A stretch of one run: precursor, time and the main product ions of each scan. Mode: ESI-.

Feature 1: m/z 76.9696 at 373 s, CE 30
#	m/z	intensité [%]
1	59.9693	100
2	76.9729	40

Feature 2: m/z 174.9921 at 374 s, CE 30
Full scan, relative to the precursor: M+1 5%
#	m/z	intensité [%]
1	59.0145	100

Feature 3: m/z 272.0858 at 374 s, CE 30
#	m/z	intensité [%]
1	104.0335	80
2	127.0531	100
3	128.0401	33

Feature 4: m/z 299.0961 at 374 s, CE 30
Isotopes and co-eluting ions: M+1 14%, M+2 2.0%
#	m/z	intensité [%]
1	59.0142	17
2	72.0070	12
3	113.0322	54
4	114.0237	16
5	127.0538	25
6	131.0459	100
7	145.0621	70
8	153.0418	18
9	156.9816	9
10	217.0004	27

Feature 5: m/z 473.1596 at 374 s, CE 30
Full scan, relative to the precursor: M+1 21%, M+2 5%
#	m/z	intensité [%]
1	89.0205	5
2	101.0255	11
3	113.0327	11
4	114.0174	3
5	131.0472	100
6	161.0390	1
7	161.0488	3
8	179.0491	1
9	221.0599	2
10	263.0681	4

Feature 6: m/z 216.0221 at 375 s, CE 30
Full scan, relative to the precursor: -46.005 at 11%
#	m/z	intensité [%]
1	57.0355	29
2	61.9891	100
3	113.0306	68

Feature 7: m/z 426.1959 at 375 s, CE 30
#	m/z	intensité [%]
1	59.0152	18
2	145.1020	28
3	258.1388	100

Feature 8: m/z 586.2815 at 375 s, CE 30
#	m/z	intensité [%]
1	179.0548	10
2	244.1655	100
3	586.2861	26

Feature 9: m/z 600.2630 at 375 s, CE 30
#	m/z	intensité [%]
1	145.0943	13
2	258.1458	100
3	582.3065	20

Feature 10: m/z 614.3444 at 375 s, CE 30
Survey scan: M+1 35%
#	m/z	intensité [%]
1	570.3113	65
2	570.3370	100
3	596.3450	60

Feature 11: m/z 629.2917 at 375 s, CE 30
#	m/z	intensité [%]
1	597.2449	28
2	597.2672	42
3	611.3018	100

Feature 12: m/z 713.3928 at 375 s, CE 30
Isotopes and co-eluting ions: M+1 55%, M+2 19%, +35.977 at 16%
#	m/z	intensité [%]
1	678.3157	17
2	678.3445	100

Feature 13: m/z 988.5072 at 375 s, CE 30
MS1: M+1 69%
#	m/z	intensité [%]
1	988.4544	3
2	988.4749	14
3	988.5192	100

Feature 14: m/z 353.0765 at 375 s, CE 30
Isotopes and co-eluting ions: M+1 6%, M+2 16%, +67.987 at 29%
#	m/z	intensité [%]
1	87.0065	15
2	129.0193	12
3	143.0357	77
4	182.0254	29
5	188.9413	100
6	194.0287	33
7	209.0314	16
8	211.0543	31

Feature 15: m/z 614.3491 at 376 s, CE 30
#	m/z	intensité [%]
1	128.0345	2
2	570.3183	48
3	570.3428	24
4	596.3484	7
5	614.3558	100

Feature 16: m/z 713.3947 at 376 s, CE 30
#	m/z	intensité [%]
1	141.0150	23
2	557.2772	30
3	695.3759	100
4	695.4095	50

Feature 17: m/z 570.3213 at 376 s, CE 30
#	m/z	intensité [%]
1	61.9899	5
2	141.0150	6
3	526.2570	7
4	570.3268	100

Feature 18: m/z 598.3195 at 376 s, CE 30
#	m/z	intensité [%]
1	568.3029	6
2	568.3230	4
3	580.3254	6
4	598.3241	100

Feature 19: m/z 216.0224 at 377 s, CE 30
#	m/z	intensité [%]
1	61.9886	100
2	99.0068	8

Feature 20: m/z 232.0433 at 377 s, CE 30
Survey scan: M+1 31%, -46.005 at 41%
#	m/z	intensité [%]
1	70.0298	39
2	73.0318	20
3	114.0197	100

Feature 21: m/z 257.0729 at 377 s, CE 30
#	m/z	intensité [%]
1	59.0157	72
2	128.0307	63
3	178.9845	100

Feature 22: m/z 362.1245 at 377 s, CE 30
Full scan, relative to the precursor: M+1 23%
#	m/z	intensité [%]
1	332.1279	100

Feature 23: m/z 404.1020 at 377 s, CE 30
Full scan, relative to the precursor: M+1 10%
#	m/z	intensité [%]
1	61.9885	100

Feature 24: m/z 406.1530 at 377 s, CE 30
#	m/z	intensité [%]
1	61.9910	100

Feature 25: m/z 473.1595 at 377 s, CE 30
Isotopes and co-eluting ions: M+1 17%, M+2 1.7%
#	m/z	intensité [%]
1	71.0147	6
2	89.0261	3
3	95.0249	1
4	101.0211	4
5	113.0356	10
6	114.0171	2
7	114.0228	3
8	131.0458	100
9	161.0467	4
10	179.0549	2
11	221.0675	3
12	443.2689	3

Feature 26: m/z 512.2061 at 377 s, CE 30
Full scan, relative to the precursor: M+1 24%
#	m/z	intensité [%]
1	59.0163	1
2	126.0191	4
3	127.0509	3
4	145.0657	4
5	238.0816	16
6	256.0935	1
7	366.1447	7
8	494.2122	2
9	512.2120	100

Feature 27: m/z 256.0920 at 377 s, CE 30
#	m/z	intensité [%]
1	61.9894	3
2	78.9598	100
3	112.0436	12
4	182.0613	46
5	237.8713	6

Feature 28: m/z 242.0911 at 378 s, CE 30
#	m/z	intensité [%]
1	61.9889	100
2	78.9567	38
3	78.9663	7
4	152.9945	19
5	168.0408	26
6	223.9360	23
7	225.0213	15
8	227.0594	15
9	227.2392	69

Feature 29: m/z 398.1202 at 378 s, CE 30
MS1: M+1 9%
#	m/z	intensité [%]
1	59.0164	20
2	61.9889	100

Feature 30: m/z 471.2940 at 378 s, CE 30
#	m/z	intensité [%]
1	145.0605	100
2	145.0926	42
3	209.0943	20
4	386.2498	41
5	410.1645	14

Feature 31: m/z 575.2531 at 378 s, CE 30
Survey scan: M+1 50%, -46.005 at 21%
#	m/z	intensité [%]
1	131.0475	1
2	258.0856	3
3	318.1105	11
4	384.1951	8
5	557.2518	24
6	575.2549	100

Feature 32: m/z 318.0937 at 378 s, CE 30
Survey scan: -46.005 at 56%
#	m/z	intensité [%]
1	60.9934	8
2	125.0024	23
3	152.9985	44
4	168.0453	13
5	171.0105	53
6	181.0261	14
7	197.0211	100
8	222.9443	30
9	223.2555	15
10	223.7496	30
11	223.8462	30
12	225.2372	46
13	226.0371	31
14	226.1289	46
15	226.2777	31
16	227.2900	61

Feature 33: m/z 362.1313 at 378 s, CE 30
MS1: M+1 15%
#	m/z	intensité [%]
1	127.0495	17
2	270.1215	100

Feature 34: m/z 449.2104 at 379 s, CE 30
#	m/z	intensité [%]
1	128.0343	100
2	267.9579	21
3	449.2128	42

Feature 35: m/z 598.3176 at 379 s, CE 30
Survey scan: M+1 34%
#	m/z	intensité [%]
1	127.0543	4
2	568.2934	9
3	580.2761	3
4	598.3226	100

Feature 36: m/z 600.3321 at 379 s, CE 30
#	m/z	intensité [%]
1	556.3133	47
2	582.3282	8
3	600.3339	100

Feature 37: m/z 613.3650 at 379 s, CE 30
#	m/z	intensité [%]
1	141.0158	3
2	613.3567	100

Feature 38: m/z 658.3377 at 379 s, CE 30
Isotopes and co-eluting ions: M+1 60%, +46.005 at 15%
#	m/z	intensité [%]
1	141.0175	29
2	314.1745	21
3	316.2037	43
4	429.2017	100

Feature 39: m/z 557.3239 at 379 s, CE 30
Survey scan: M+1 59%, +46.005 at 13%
#	m/z	intensité [%]
1	141.0135	8
2	214.0486	48
3	215.0469	32
4	371.0447	17
5	492.2424	10
6	513.2783	55
7	513.3003	100
8	522.2691	20
9	539.2496	10
10	539.3043	51
11	539.3262	72

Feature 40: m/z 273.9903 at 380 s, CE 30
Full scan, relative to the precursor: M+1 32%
#	m/z	intensité [%]
1	57.9767	12
2	61.9904	17
3	88.0395	5
4	97.0445	12
5	100.0398	4
6	124.0373	13
7	146.1076	5
8	154.0005	15
9	168.0295	100
10	175.0253	5

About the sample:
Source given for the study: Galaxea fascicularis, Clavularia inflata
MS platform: ABI Sciex 6600 TripleTOF
Study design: Two symbiotic corals, the stony coral Galaxea fascicularis and the soft coral Clavularia inflata, were exposed to acute heat stress (33 °C for 72 h) or kept at 27 °C. Whole holobiont metabolomes were compared to identify lineage-specific thermal responses.
Preparation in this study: Frozen holobiont ground, extracted with methanol/acetonitrile/water (2:2:1), dried, reconstituted in acetonitrile/water; HILIC (BEH Amide) LC-MS/MS on TripleTOF 6600, IDA, positive and negative modes.
Method: HILIC, negative mode
Time: 72 h
Treatment: control (27 °C)
Material: whole coral holobiont
Project: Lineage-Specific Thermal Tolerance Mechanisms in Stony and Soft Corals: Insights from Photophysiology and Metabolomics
